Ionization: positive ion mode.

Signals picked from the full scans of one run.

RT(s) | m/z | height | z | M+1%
558 | 139.988 | 2.1e1 | - | -
559 | 128.953 | 4.9e1 | - | -
559 | 159.968 | 1.7e1 | - | -
560 | 169.979 | 1.8e1 | - | -
560 | 110.019 | 2.6e1 | - | -
560 | 143.959 | 1.7e1 | - | -
561 | 154.993 | 2.1e1 | - | -
562 | 111.984 | 2.5e1 | - | -
562 | 100.508 | 2.2e1 | - | -
562 | 388.182 | 1.7e1 | - | -
562 | 409.169 | 2.1e1 | - | -
562 | 111.520 | 1.6e1 | - | -
563 | 139.989 | 2.6e1 | - | -
564 | 145.934 | 1.3e1 | - | -
564 | 112.961 | 1.6e1 | - | -
568 | 141.961 | 4.8e1 | - | -
569 | 115.965 | 2.6e1 | - | -
570 | 111.519 | 2.0e1 | - | -
570 | 241.888 | 1.7e1 | - | -
570 | 182.981 | 1.4e1 | - | -
571 | 111.987 | 1.5e1 | - | -
572 | 128.954 | 4.7e1 | - | -
573 | 169.978 | 1.6e1 | - | -
574 | 241.882 | 1.8e1 | - | -
576 | 111.987 | 1.5e1 | - | -
576 | 145.934 | 1.4e1 | - | -
578 | 110.018 | 3.3e1 | - | -
578 | 194.120 | 2.0e1 | - | -
579 | 186.960 | 4.6e1 | - | -
580 | 141.959 | 3.8e1 | - | -
580 | 158.005 | 1.4e1 | - | -
581 | 111.985 | 2.1e1 | - | -
582 | 115.967 | 2.0e1 | - | -
582 | 293.212 | 1.4e1 | - | -
585 | 111.517 | 1.4e1 | - | -
586 | 114.972 | 1.4e1 | - | -
587 | 275.200 | 1.7e1 | - | -
587 | 184.987 | 1.9e1 | - | -
588 | 159.969 | 1.7e1 | - | -
589 | 154.989 | 2.2e1 | - | -
590 | 169.982 | 2.0e1 | - | -
590 | 158.007 | 1.6e1 | - | -
590 | 112.519 | 1.4e1 | - | -
590 | 143.957 | 1.7e1 | - | -
591 | 141.965 | 4.3e1 | - | -
592 | 113.015 | 1.3e1 | - | -
592 | 113.965 | 5.8e1 | - | -
593 | 139.991 | 2.3e1 | - | -
593 | 183.082 | 6.1e1 | - | -
594 | 111.984 | 2.2e1 | - | -
595 | 140.998 | 1.4e1 | - | -
596 | 186.959 | 3.7e1 | 1 | 14
596 | 241.885 | 1.9e1 | - | -
596 | 387.194 | 1.3e1 | - | -
597 | 186.962 | 4.4e1 | 1 | 12
597 | 184.986 | 1.7e1 | - | -
598 | 111.521 | 1.9e1 | - | -
599 | 128.951 | 4.2e1 | - | -
599 | 154.990 | 1.6e1 | - | -
599 | 437.205 | 1.9e1 | - | -
599 | 159.969 | 1.4e1 | - | -
600 | 169.979 | 1.3e1 | - | -
601 | 415.209 | 4.5e1 | 1 | 34
602 | 241.889 | 1.9e1 | - | -
602 | 143.960 | 1.5e1 | - | -
603 | 141.960 | 5.1e1 | - | -
603 | 460.273 | 4.1e1 | - | -
603 | 112.960 | 1.3e1 | - | -
604 | 338.236 | 1.9e1 | - | -
605 | 258.886 | 1.3e1 | - | -
606 | 184.983 | 1.7e1 | - | -
606 | 115.965 | 2.9e1 | - | -
607 | 140.996 | 1.3e1 | - | -
609 | 143.964 | 1.7e1 | - | -
609 | 446.253 | 1.3e1 | - | -
610 | 186.961 | 3.4e1 | - | -
610 | 361.310 | 1.9e1 | - | -
611 | 404.341 | 3.8e1 | - | -
612 | 128.952 | 3.5e1 | - | -
612 | 731.292 | 3.4e1 | - | -
612 | 346.300 | 6.0e1 | - | -
612 | 659.357 | 5.3e1 | - | -
612 | 415.211 | 3.1e1 | - | -
612 | 701.358 | 2.4e1 | - | -
612 | 460.278 | 2.1e1 | - | -
613 | 346.295 | 5.8e1 | - | -
613 | 139.988 | 2.0e1 | - | -
614 | 141.959 | 2.8e1 | - | -
614 | 367.143 | 3.6e1 | - | -
615 | 128.954 | 3.5e1 | - | -
615 | 366.145 | 2.2e1 | - | -
615 | 341.271 | 2.1e1 | - | -
615 | 498.319 | 1.7e1 | - | -
615 | 730.282 | 5.2e1 | - | -
615 | 695.411 | 2.1e1 | - | -
615 | 209.196 | 1.4e1 | - | -
616 | 253.219 | 1.8e1 | - | -
617 | 335.257 | 3.8e1 | - | -
617 | 135.119 | 4.0e1 | - | -
617 | 297.243 | 2.0e1 | - | -
617 | 434.344 | 1.5e1 | - | -
618 | 191.181 | 3.8e1 | - | -
618 | 730.291 | 5.0e1 | - | -
618 | 368.155 | 2.5e1 | - | -
618 | 143.961 | 1.8e1 | - | -
620 | 701.358 | 2.4e1 | - | -
620 | 695.399 | 2.5e1 | - | -
620 | 420.334 | 1.7e1 | - | -
621 | 141.961 | 4.1e1 | - | -
621 | 128.953 | 3.9e1 | - | -
622 | 434.349 | 2.4e1 | - | -
622 | 368.145 | 1.9e1 | - | -
622 | 498.316 | 1.8e1 | - | -
622 | 341.266 | 1.6e1 | - | -
623 | 186.962 | 3.6e1 | - | -
623 | 261.219 | 2.7e1 | - | -
623 | 143.960 | 2.0e1 | - | -
623 | 492.270 | 2.6e1 | - | -
624 | 111.520 | 2.4e1 | - | -
625 | 376.309 | 2.8e1 | - | -
625 | 341.270 | 1.7e1 | - | -
625 | 540.315 | 1.9e1 | - | -
625 | 426.289 | 1.6e1 | - | -
625 | 452.238 | 1.3e1 | - | -
626 | 143.966 | 1.8e1 | - | -
627 | 367.147 | 5.4e1 | 1 | 38
627 | 366.151 | 3.3e1 | - | -
627 | 677.369 | 1.8e1 | - | -
627 | 659.360 | 5.3e1 | - | -
627 | 141.963 | 4.3e1 | 1 | 14
627 | 448.366 | 2.3e1 | - | -
627 | 705.334 | 2.1e1 | - | -
627 | 111.985 | 1.9e1 | - | -
628 | 184.990 | 1.9e1 | - | -
628 | 366.643 | 1.3e1 | - | -
628 | 335.261 | 5.7e1 | - | -
628 | 515.318 | 2.3e1 | - | -
628 | 243.215 | 1.5e1 | - | -
629 | 135.120 | 2.1e1 | - | -
629 | 337.244 | 2.9e1 | - | -
629 | 452.242 | 1.8e1 | - | -
629 | 367.649 | 1.7e1 | - | -
630 | 425.286 | 2.8e1 | - | -
631 | 261.221 | 4.3e1 | - | -
631 | 112.961 | 1.3e1 | - | -
631 | 184.986 | 2.1e1 | - | -
632 | 115.965 | 2.9e1 | - | -
632 | 695.410 | 2.5e1 | - | -
633 | 157.999 | 1.3e1 | - | -
634 | 241.885 | 1.4e1 | - | -
635 | 477.277 | 5.9e1 | - | -
635 | 354.272 | 4.2e1 | 1 | 31
635 | 261.226 | 3.1e1 | - | -
635 | 186.963 | 4.0e1 | - | -
635 | 336.258 | 1.7e1 | - | -
636 | 143.963 | 1.8e1 | - | -
636 | 412.205 | 1.6e1 | - | -
637 | 113.965 | 5.3e1 | 1 | 9
637 | 452.239 | 2.6e1 | - | -
637 | 701.353 | 2.4e1 | - | -
637 | 154.993 | 2.0e1 | - | -
637 | 354.278 | 4.7e1 | - | -
637 | 617.255 | 1.9e1 | - | -
637 | 275.203 | 1.7e1 | - | -
637 | 140.997 | 1.4e1 | - | -
637 | 286.622 | 1.4e1 | - | -
638 | 492.274 | 3.0e1 | - | -
638 | 275.197 | 1.9e1 | - | -
639 | 111.982 | 1.5e1 | - | -
641 | 141.961 | 5.2e1 | - | -
641 | 130.969 | 3.0e1 | - | -
641 | 368.142 | 1.4e1 | - | -
641 | 730.285 | 6.0e1 | - | -
641 | 186.959 | 3.4e1 | - | -
642 | 367.145 | 3.2e1 | 2 | 38
642 | 110.019 | 3.0e1 | - | -
643 | 695.407 | 2.5e1 | - | -
643 | 113.017 | 1.8e1 | - | -
643 | 515.319 | 1.5e1 | - | -
643 | 468.310 | 1.3e1 | - | -
643 | 143.964 | 1.8e1 | - | -
644 | 261.223 | 2.8e1 | - | -
644 | 184.989 | 1.8e1 | - | -
645 | 111.985 | 2.1e1 | - | -
645 | 521.270 | 2.0e1 | - | -
646 | 186.963 | 3.0e1 | - | -
647 | 154.991 | 1.8e1 | - | -
647 | 158.007 | 1.3e1 | - | -
648 | 140.995 | 1.9e1 | - | -
649 | 112.519 | 1.8e1 | - | -
650 | 143.965 | 1.8e1 | - | -
651 | 139.992 | 2.8e1 | - | -
651 | 492.273 | 2.1e1 | - | -
652 | 130.972 | 3.0e1 | - | -
654 | 141.964 | 4.6e1 | - | -
654 | 186.964 | 4.2e1 | - | -
654 | 143.961 | 2.3e1 | - | -
654 | 577.281 | 1.8e1 | - | -
654 | 241.887 | 1.7e1 | - | -
656 | 115.965 | 2.4e1 | - | -
656 | 184.989 | 2.0e1 | - | -
656 | 140.997 | 1.6e1 | - | -
657 | 520.264 | 2.9e1 | - | -
657 | 351.148 | 1.6e1 | - | -
657 | 111.986 | 1.5e1 | - | -
658 | 113.016 | 1.7e1 | - | -
658 | 333.140 | 1.3e1 | - | -
659 | 139.988 | 3.3e1 | - | -
660 | 111.520 | 2.7e1 | - | -
660 | 143.960 | 2.2e1 | - | -
661 | 139.993 | 3.6e1 | - | -
662 | 335.255 | 1.6e1 | - | -
663 | 143.965 | 2.3e1 | - | -
664 | 110.018 | 3.0e1 | - | -
664 | 487.241 | 4.4e1 | - | -
664 | 184.990 | 2.3e1 | - | -
664 | 559.166 | 1.5e1 | - | -
665 | 278.223 | 5.4e1 | - | -
665 | 186.964 | 3.4e1 | - | -
665 | 278.220 | 5.3e1 | - | -
665 | 140.997 | 1.7e1 | - | -
665 | 506.260 | 1.6e1 | - | -
665 | 113.017 | 1.3e1 | - | -
666 | 154.992 | 1.4e1 | - | -
666 | 115.969 | 2.6e1 | - | -
667 | 480.299 | 1.4e1 | - | -
668 | 561.167 | 1.6e1 | - | -
668 | 101.072 | 1.3e1 | - | -
669 | 141.961 | 4.3e1 | - | -
669 | 115.963 | 2.1e1 | - | -
670 | 558.175 | 1.9e1 | - | -
670 | 291.195 | 1.8e1 | - | -
670 | 488.243 | 1.7e1 | - | -
670 | 111.986 | 1.4e1 | - | -
672 | 542.322 | 4.9e1 | - | -
672 | 480.303 | 2.0e1 | - | -
672 | 637.196 | 1.3e1 | - | -
672 | 353.275 | 3.1e1 | - | -
672 | 619.260 | 2.1e1 | - | -
673 | 452.242 | 3.4e1 | - | -
673 | 635.210 | 2.3e1 | - | -
673 | 184.988 | 2.4e1 | - | -
673 | 488.249 | 2.2e1 | - | -
674 | 130.967 | 2.6e1 | - | -
674 | 154.994 | 1.8e1 | - | -
674 | 291.203 | 1.7e1 | - | -
675 | 110.018 | 2.9e1 | - | -
675 | 633.194 | 2.6e1 | - | -
675 | 412.211 | 2.4e1 | - | -
675 | 635.196 | 2.4e1 | - | -
675 | 240.101 | 1.3e1 | - | -
676 | 542.317 | 3.3e1 | - | -
676 | 111.519 | 2.8e1 | - | -
677 | 632.185 | 1.8e1 | - | -
677 | 532.364 | 1.3e1 | - | -
677 | 559.172 | 2.2e1 | - | -
678 | 452.246 | 2.7e1 | - | -
678 | 561.278 | 2.2e1 | - | -
679 | 532.346 | 1.3e1 | - | -
679 | 291.194 | 1.5e1 | - | -
681 | 500.262 | 2.5e1 | - | -
681 | 635.208 | 3.5e1 | - | -
681 | 259.208 | 1.4e1 | - | -
682 | 497.310 | 2.6e1 | - | -
682 | 141.964 | 3.8e1 | - | -
682 | 469.126 | 1.7e1 | - | -
683 | 523.287 | 5.2e1 | - | -
683 | 336.268 | 2.7e1 | - | -
683 | 354.274 | 2.4e1 | - | -
683 | 558.160 | 1.8e1 | - | -
683 | 143.961 | 1.8e1 | - | -
683 | 140.994 | 1.4e1 | - | -
684 | 115.966 | 2.8e1 | - | -
684 | 542.320 | 5.3e1 | - | -
684 | 535.216 | 1.3e1 | - | -
685 | 538.308 | 2.8e1 | - | -
685 | 471.156 | 1.9e1 | - | -
685 | 452.240 | 3.8e1 | - | -
685 | 111.520 | 3.1e1 | - | -
685 | 619.251 | 1.5e1 | - | -
686 | 529.251 | 4.1e1 | - | -
686 | 637.211 | 2.1e1 | - | -
686 | 558.173 | 1.9e1 | - | -
686 | 577.221 | 1.3e1 | - | -
686 | 488.251 | 4.1e1 | - | -
686 | 261.222 | 2.7e1 | - | -
687 | 601.266 | 3.5e1 | - | -
687 | 633.205 | 3.2e1 | - | -
687 | 632.193 | 2.0e1 | - | -
687 | 275.202 | 1.5e1 | - | -
687 | 287.625 | 1.8e1 | - | -
688 | 543.316 | 1.6e1 | - | -
689 | 259.208 | 2.1e1 | - | -
689 | 563.193 | 1.3e1 | - | -
689 | 482.315 | 1.6e1 | - | -
689 | 243.211 | 1.3e1 | - | -
690 | 500.278 | 2.3e1 | - | -
690 | 560.380 | 1.7e1 | - | -
690 | 453.240 | 1.3e1 | - | -
691 | 354.272 | 4.5e1 | - | -
691 | 470.235 | 2.3e1 | - | -
691 | 140.994 | 2.3e1 | - | -
691 | 568.230 | 2.0e1 | - | -
691 | 560.178 | 1.7e1 | - | -
691 | 288.631 | 1.4e1 | - | -
691 | 532.352 | 3.3e1 | - | -
691 | 561.175 | 2.0e1 | - | -
691 | 229.048 | 1.4e1 | - | -
691 | 262.224 | 1.4e1 | - | -
692 | 532.340 | 2.7e1 | - | -
692 | 115.964 | 1.9e1 | - | -
693 | 489.257 | 4.0e1 | - | -
693 | 470.245 | 2.9e1 | - | -
693 | 184.985 | 2.6e1 | - | -
693 | 528.237 | 2.4e1 | - | -
693 | 111.980 | 1.4e1 | - | -
694 | 334.249 | 2.5e1 | - | -
694 | 460.286 | 2.5e1 | - | -
694 | 558.159 | 1.5e1 | - | -
694 | 501.263 | 1.3e1 | - | -
694 | 471.243 | 2.3e1 | - | -
694 | 412.198 | 2.0e1 | - | -
694 | 165.986 | 1.3e1 | - | -
695 | 505.247 | 3.3e1 | - | -
695 | 560.185 | 1.7e1 | - | -
695 | 309.212 | 1.5e1 | - | -
695 | 229.053 | 1.3e1 | - | -
696 | 452.235 | 3.7e1 | - | -
696 | 619.269 | 2.9e1 | - | -
696 | 259.205 | 2.7e1 | - | -
696 | 334.241 | 1.9e1 | - | -
696 | 538.310 | 5.7e1 | - | -
696 | 403.145 | 1.4e1 | - | -
697 | 287.627 | 2.0e1 | - | -
697 | 488.255 | 5.0e1 | - | -
697 | 130.968 | 2.4e1 | - | -
697 | 143.963 | 2.3e1 | - | -
697 | 559.179 | 1.8e1 | - | -
697 | 528.247 | 1.7e1 | - | -
698 | 337.273 | 5.5e1 | - | -
698 | 507.269 | 3.8e1 | - | -
698 | 261.225 | 3.5e1 | - | -
698 | 563.191 | 2.3e1 | - | -
698 | 140.993 | 1.8e1 | - | -
698 | 338.281 | 1.6e1 | - | -
699 | 115.967 | 2.3e1 | - | -
699 | 489.259 | 2.9e1 | - | -
700 | 101.070 | 1.6e1 | - | -
700 | 184.987 | 2.7e1 | - | -
701 | 597.303 | 2.9e1 | - | -
701 | 619.287 | 2.0e1 | - | -
702 | 538.302 | 3.8e1 | - | -
703 | 532.351 | 2.5e1 | - | -
703 | 497.310 | 1.7e1 | - | -
703 | 332.324 | 1.6e1 | - | -
703 | 580.287 | 2.3e1 | - | -
703 | 154.996 | 1.3e1 | - | -
704 | 635.207 | 1.7e1 | - | -
705 | 139.988 | 3.4e1 | - | -
705 | 100.011 | 1.4e1 | - | -
706 | 128.957 | 2.5e1 | - | -
706 | 597.298 | 2.8e1 | - | -
707 | 128.951 | 1.9e1 | - | -
707 | 117.960 | 1.4e1 | - | -
707 | 507.260 | 1.3e1 | - | -
708 | 145.955 | 1.4e1 | - | -
709 | 110.018 | 3.2e1 | - | -
709 | 579.294 | 2.8e1 | - | -
710 | 597.307 | 2.4e1 | - | -
710 | 338.284 | 1.3e1 | - | -
711 | 489.259 | 3.6e1 | - | -
711 | 186.959 | 2.5e1 | - | -
711 | 478.283 | 1.4e1 | - | -
712 | 455.220 | 1.5e1 | - | -
712 | 128.955 | 2.2e1 | - | -
712 | 507.264 | 1.5e1 | - | -
713 | 101.067 | 1.3e1 | - | -
713 | 158.961 | 5.0e1 | - | -
713 | 336.268 | 2.2e1 | - | -
713 | 415.211 | 1.8e1 | - | -
714 | 165.990 | 1.8e1 | - | -
714 | 140.998 | 1.8e1 | - | -
714 | 182.965 | 1.5e1 | - | -
715 | 154.992 | 1.4e1 | - | -
715 | 130.967 | 1.9e1 | - | -
715 | 145.960 | 1.3e1 | - | -
716 | 140.995 | 2.4e1 | - | -
716 | 529.254 | 2.3e1 | - | -
717 | 484.387 | 2.7e1 | - | -
718 | 496.336 | 4.5e1 | - | -
719 | 445.312 | 3.7e1 | - | -
719 | 440.360 | 2.4e1 | - | -
719 | 507.265 | 1.9e1 | - | -
720 | 143.961 | 3.4e1 | - | -
720 | 402.294 | 1.6e1 | - | -
720 | 379.313 | 3.0e1 | - | -
721 | 357.262 | 5.6e1 | - | -
721 | 182.968 | 1.9e1 | - | -
721 | 291.251 | 1.3e1 | - | -
721 | 313.235 | 3.5e1 | - | -
